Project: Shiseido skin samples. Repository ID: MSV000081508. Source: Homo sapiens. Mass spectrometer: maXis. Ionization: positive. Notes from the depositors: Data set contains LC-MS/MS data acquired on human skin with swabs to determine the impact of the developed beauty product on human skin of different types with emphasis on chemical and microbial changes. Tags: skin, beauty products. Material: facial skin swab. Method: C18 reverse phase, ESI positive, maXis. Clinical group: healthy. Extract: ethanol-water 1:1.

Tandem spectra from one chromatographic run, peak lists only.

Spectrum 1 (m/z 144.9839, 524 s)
80.9424:0.214, 100.0407:0.198, 103.9525:0.146, 121.9650:1.000, 122.0101:0.132

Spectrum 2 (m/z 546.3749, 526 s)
83.0875:0.072, 97.1005:0.054, 103.0779:0.083, 107.0865:0.055, 117.0928:0.101, 133.0912:0.101, 144.0764:0.087, 169.2092:0.060, 177.1089:0.105, 213.1068:0.057, 225.2631:0.059, 225.2870:0.068, 226.2645:0.097, 240.8876:0.056, 285.1914:0.105, 341.3388:0.157, 451.9401:0.057, 480.7622:0.056, 543.0092:0.092, 543.9012:0.087, 543.9305:0.071, 546.3702:1.000

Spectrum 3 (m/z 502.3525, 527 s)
107.9675:0.131, 117.0914:0.247, 118.0924:0.136, 155.1783:0.112, 177.1101:0.111, 225.2659:0.181, 225.8595:0.060, 283.3039:0.138, 287.8892:0.083, 305.0960:0.097, 335.2606:0.126, 341.3405:0.095, 343.3600:0.089, 379.7981:0.123, 383.0071:0.141, 398.2647:0.032, 419.2271:0.099, 461.7659:0.082, 479.4055:0.126, 500.2841:0.083, 500.8353:0.153, 502.3467:1.000

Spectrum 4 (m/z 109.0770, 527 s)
109.0772:1.000, 109.5522:0.078

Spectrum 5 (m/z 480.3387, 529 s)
82.9416:0.321, 137.1254:0.252, 225.1136:0.245, 236.2366:0.241, 241.1028:0.234, 264.2699:0.230, 267.1462:0.263, 271.2489:0.234, 282.8243:0.266, 309.1116:0.401, 310.1128:0.204, 310.2299:0.369, 311.2923:0.307, 312.0931:0.266, 316.9681:0.241, 325.1257:0.380, 328.1160:0.266, 421.2190:0.245, 455.9763:0.307, 465.4423:0.252, 478.8165:0.292, 480.3347:1.000

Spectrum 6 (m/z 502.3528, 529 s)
133.0841:0.198, 167.9227:0.154, 187.9985:0.275, 270.0582:0.206, 285.8173:0.192, 298.8600:0.184, 342.7789:0.126, 389.1931:0.132, 425.2303:0.063, 499.2747:1.000, 500.2760:0.703

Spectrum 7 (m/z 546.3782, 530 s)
95.0741:0.639, 128.9527:0.652, 133.9768:0.451, 175.1298:0.597, 180.0681:0.278, 209.0930:0.097, 253.2798:0.340, 254.1471:0.548, 284.8186:0.354, 311.3248:0.569, 367.3633:0.555, 368.7508:0.319, 384.7727:0.458, 397.2617:0.410, 400.8476:0.215, 430.9474:0.382, 431.1057:0.493, 469.3655:0.451, 525.4276:0.507, 543.3829:1.000, 544.4382:0.382

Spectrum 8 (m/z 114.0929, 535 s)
105.0400:0.028, 114.0927:1.000

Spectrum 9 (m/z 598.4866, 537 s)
89.0614:0.100, 113.1312:0.094, 121.1075:0.089, 129.0922:0.086, 133.0882:0.069, 151.0959:0.066, 177.1061:0.084, 194.1255:0.083, 221.1879:0.087, 302.2520:0.136, 310.2786:0.085, 327.1959:0.068, 332.2531:0.105, 334.2777:0.105, 341.3321:0.062, 377.2050:0.063, 437.2364:0.115, 473.3993:0.072, 499.4460:0.070, 525.2872:0.068, 555.2770:0.105, 598.4779:1.000

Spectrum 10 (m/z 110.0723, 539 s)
94.0669:0.123, 110.0711:1.000

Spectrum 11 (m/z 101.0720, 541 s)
101.0709:1.000, 101.0995:0.047

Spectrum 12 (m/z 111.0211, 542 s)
93.0456:1.000

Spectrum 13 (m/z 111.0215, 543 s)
97.9546:0.580, 98.0091:1.000

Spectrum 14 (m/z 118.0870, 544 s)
117.0930:0.158, 118.0852:1.000

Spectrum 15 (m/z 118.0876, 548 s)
118.0872:1.000

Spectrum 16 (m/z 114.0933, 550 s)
114.0902:1.000

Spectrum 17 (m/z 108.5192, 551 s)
107.9639:1.000, 108.0705:0.742

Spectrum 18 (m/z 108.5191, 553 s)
99.5155:1.000

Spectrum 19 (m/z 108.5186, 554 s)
107.9738:0.753, 108.0561:1.000

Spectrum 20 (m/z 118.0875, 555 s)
118.0888:1.000, 118.1099:0.138

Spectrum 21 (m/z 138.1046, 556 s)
98.0614:0.147, 138.1045:1.000

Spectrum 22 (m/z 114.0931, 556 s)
114.0302:0.314, 114.0504:0.131, 114.0674:0.191, 114.0914:1.000

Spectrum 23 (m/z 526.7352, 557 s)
82.9353:0.065, 164.0775:0.189, 171.9852:0.094, 190.9047:1.000, 208.9201:0.078, 210.9220:0.109, 221.1341:0.136, 243.1578:0.111, 253.1157:0.077, 277.1812:0.095, 320.8288:0.143, 324.8082:0.114, 336.1023:0.181, 387.9834:0.055, 395.3025:0.044, 481.4597:0.194, 507.4928:0.070

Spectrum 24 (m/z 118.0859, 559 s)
118.0892:1.000, 118.1227:0.053

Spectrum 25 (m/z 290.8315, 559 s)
123.0520:0.292, 184.8928:0.314, 194.1166:0.425, 215.1256:0.367, 269.8769:0.341, 289.1287:1.000, 289.1619:0.567

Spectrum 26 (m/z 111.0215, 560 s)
92.9458:0.821, 100.0114:1.000

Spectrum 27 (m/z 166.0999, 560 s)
124.0704:0.188, 124.0916:0.300, 125.0697:0.154, 166.0985:1.000

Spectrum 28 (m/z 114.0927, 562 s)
98.0664:0.150, 114.0918:1.000

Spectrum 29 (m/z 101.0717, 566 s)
100.0749:0.219, 101.0713:1.000, 101.1140:0.110

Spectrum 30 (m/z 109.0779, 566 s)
108.0734:0.134, 109.0779:1.000

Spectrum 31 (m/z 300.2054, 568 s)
204.1099:0.054, 217.0836:0.226, 237.1342:0.044, 252.9014:0.243, 253.1881:0.201, 256.9689:0.138, 265.1483:0.197, 283.1725:1.000, 284.1054:0.091, 285.0800:0.088

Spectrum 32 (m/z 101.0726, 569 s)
100.1118:0.131, 101.0697:1.000, 101.0934:0.152

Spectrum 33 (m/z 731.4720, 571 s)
498.3779:0.042, 663.4774:1.000, 664.4792:0.354, 665.4909:0.139

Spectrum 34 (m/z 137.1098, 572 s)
136.0730:0.277, 136.0889:0.182, 136.1166:0.207, 137.1092:1.000

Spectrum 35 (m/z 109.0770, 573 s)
109.0765:1.000

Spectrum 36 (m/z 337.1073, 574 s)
101.0733:0.129, 127.1449:0.121, 133.0856:0.105, 334.3675:0.035, 335.1515:0.103, 337.1059:1.000

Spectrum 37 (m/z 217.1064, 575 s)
192.9644:0.103, 217.1039:1.000

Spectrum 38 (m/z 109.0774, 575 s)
109.0739:1.000, 109.1009:0.207, 109.5375:0.028

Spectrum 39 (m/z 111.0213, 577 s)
110.0707:1.000, 111.0718:0.298, 111.0962:0.823

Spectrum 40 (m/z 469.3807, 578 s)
277.1455:0.098, 287.1757:0.127, 298.8582:0.165, 314.2768:0.135, 317.1955:0.054, 335.2275:0.132, 378.8034:0.079, 401.0023:0.130, 453.4263:0.032, 453.6621:0.032, 469.3784:1.000

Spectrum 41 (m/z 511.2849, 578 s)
142.9397:1.000, 160.9523:0.231, 161.1349:0.062, 174.9431:0.082, 182.0915:0.065, 206.8988:0.059, 210.9107:0.056, 255.2465:0.055, 261.1392:0.078, 268.8553:0.063, 276.9454:0.077, 298.8704:0.076, 321.1434:0.063, 324.7903:0.051, 342.1283:0.045, 353.1411:0.053, 372.9668:0.061, 465.8813:0.053, 469.3837:0.153, 496.4043:0.048, 503.7892:0.063, 509.6559:0.082

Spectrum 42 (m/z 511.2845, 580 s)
142.9395:1.000, 144.9411:0.133, 158.9681:0.061, 160.9493:0.123, 169.0872:0.061, 177.1096:0.053, 235.1113:0.042, 241.0771:0.051, 251.8017:0.044, 274.1058:0.074, 282.2737:0.042, 283.2800:0.070, 284.9139:0.064, 285.1811:0.043, 327.2336:0.047, 442.2621:0.065, 469.3716:0.157, 509.5067:0.075, 511.2858:0.195

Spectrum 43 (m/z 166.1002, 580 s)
83.0598:0.214, 124.0858:0.311, 148.0792:0.142, 166.1026:1.000

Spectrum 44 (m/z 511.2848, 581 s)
142.9391:1.000, 144.9412:0.193, 160.9512:0.141, 175.0309:0.085, 209.8880:0.068, 226.2166:0.135, 245.7875:0.047, 254.2464:0.315, 262.8711:0.049, 271.2687:0.077, 282.2776:0.073, 309.3261:0.070, 310.3077:0.074, 312.1470:0.048, 362.8594:0.046, 445.9251:0.074, 469.3154:0.054, 469.3889:0.104, 508.8963:0.081, 509.4009:0.042, 509.5050:0.120

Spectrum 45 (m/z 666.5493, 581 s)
109.0945:0.117, 121.1010:0.107, 168.9422:0.097, 190.1626:0.113, 196.1724:0.155, 241.2035:0.121, 255.2372:0.100, 334.2776:0.127, 343.2125:0.101, 350.2786:0.173, 351.2736:0.099, 352.2874:0.093, 362.2661:0.124, 397.0463:0.140, 402.3249:0.111, 418.3312:0.135, 420.3477:0.104, 427.4216:0.092, 570.0172:0.120, 648.5385:0.103, 655.7926:0.107, 666.5470:1.000

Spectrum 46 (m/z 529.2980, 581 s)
142.9394:1.000, 142.9698:0.119, 160.9514:0.108, 190.9006:0.106, 191.8991:0.106, 201.9831:0.130, 360.8837:0.146, 412.9402:0.172, 412.9836:0.108, 446.7119:0.128, 454.3395:0.122, 465.0997:0.124, 490.1525:0.113, 511.2821:0.417, 512.2894:0.300, 513.2917:0.143, 526.5450:0.148, 527.2593:0.139, 527.3222:0.271, 527.4107:0.137, 527.4823:0.132, 529.2922:0.135

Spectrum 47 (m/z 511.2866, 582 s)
142.9396:1.000, 144.9412:0.082, 160.9496:0.234, 216.9236:0.102, 254.2432:0.126, 271.2774:0.069, 282.2763:0.083, 507.8535:0.048, 509.5398:0.045

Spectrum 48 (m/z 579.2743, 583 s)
142.9278:0.061, 164.9215:1.000, 167.0886:0.092, 210.9259:0.329, 226.9526:0.078, 228.9343:0.069, 331.0334:0.049, 334.2787:0.099, 355.2953:0.062, 382.1800:0.043, 454.9776:0.050, 511.2837:0.100, 512.9954:0.057, 514.9844:0.057, 527.4858:0.049, 557.9825:0.056, 576.3852:0.068, 577.4669:0.049

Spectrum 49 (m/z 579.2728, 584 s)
142.9371:0.126, 160.9562:0.097, 164.9208:1.000, 177.1722:0.080, 208.1015:0.068, 210.9230:0.135, 262.8873:0.094, 273.2161:0.052, 296.2932:0.071, 310.2999:0.088, 354.9916:0.076, 360.0078:0.085, 362.9324:0.069, 395.8294:0.123, 415.9291:0.048, 426.9510:0.074, 512.2700:0.078

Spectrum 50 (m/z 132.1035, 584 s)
86.0983:0.222, 91.0042:0.327, 115.9639:0.297, 132.1050:1.000

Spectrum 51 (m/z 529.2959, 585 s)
142.9392:1.000, 160.9551:0.314, 364.8790:0.276, 457.3506:0.244, 511.2838:0.634, 512.2812:0.532, 519.7076:0.302, 523.9413:0.049, 526.9882:0.128, 527.3858:0.273, 529.2992:0.866

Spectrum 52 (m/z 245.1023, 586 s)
124.0874:0.170, 150.0574:0.203, 163.0897:0.084, 177.0139:0.104, 189.0094:0.053, 217.1271:0.024, 245.1012:1.000

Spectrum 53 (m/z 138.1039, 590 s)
137.0888:0.275, 137.1096:0.589, 138.1095:1.000

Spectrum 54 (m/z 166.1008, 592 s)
124.0872:1.000, 124.1074:0.255, 125.0928:0.288, 166.1021:0.687

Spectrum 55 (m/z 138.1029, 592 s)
97.0761:0.455, 138.1018:1.000

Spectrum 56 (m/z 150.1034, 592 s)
110.0802:0.570, 150.1039:1.000

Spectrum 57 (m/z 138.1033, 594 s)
111.0925:0.179, 138.1044:1.000

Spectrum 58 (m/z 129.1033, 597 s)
129.0567:0.099, 129.1041:1.000

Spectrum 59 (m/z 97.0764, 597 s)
91.2059:0.052, 97.0761:1.000

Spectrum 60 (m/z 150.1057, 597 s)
82.9494:0.570, 109.0776:1.000, 132.0815:0.664, 133.0786:0.646

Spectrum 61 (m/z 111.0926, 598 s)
77.9975:0.082, 86.9424:0.112, 88.0042:0.536, 88.0227:0.154, 89.0014:0.168, 92.8610:0.110, 92.9506:0.111, 95.0412:0.102, 97.0097:0.923, 97.0285:0.118, 97.9586:0.079, 98.0075:0.243, 98.0309:0.140, 98.9636:0.089, 99.0127:0.355, 100.0134:1.000, 100.8710:0.090, 106.0169:0.733, 107.0131:0.110, 109.0193:0.315, 111.0938:0.786

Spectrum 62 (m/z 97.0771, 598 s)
79.0134:0.487, 86.5071:0.438, 87.0041:0.794, 97.0779:1.000

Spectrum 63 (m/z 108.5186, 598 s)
82.0204:0.178, 87.0080:0.267, 89.0127:0.300, 89.9611:0.220, 92.0086:0.185, 96.0115:0.211, 98.0128:1.000, 100.0393:0.068, 100.0539:0.091, 101.0912:0.075

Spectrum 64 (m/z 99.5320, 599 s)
78.0016:0.064, 79.0181:0.123, 87.0024:0.044, 88.0036:0.112, 88.0237:1.000, 97.0085:0.129, 97.0282:0.420, 98.0086:0.056

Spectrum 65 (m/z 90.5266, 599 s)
79.0160:0.138, 87.9848:0.069, 88.0234:1.000

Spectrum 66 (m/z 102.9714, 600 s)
79.0148:0.199, 84.9594:1.000, 86.0359:0.069, 86.0811:0.067, 88.0255:0.244, 88.0567:0.090, 97.0306:0.242, 102.9707:0.504
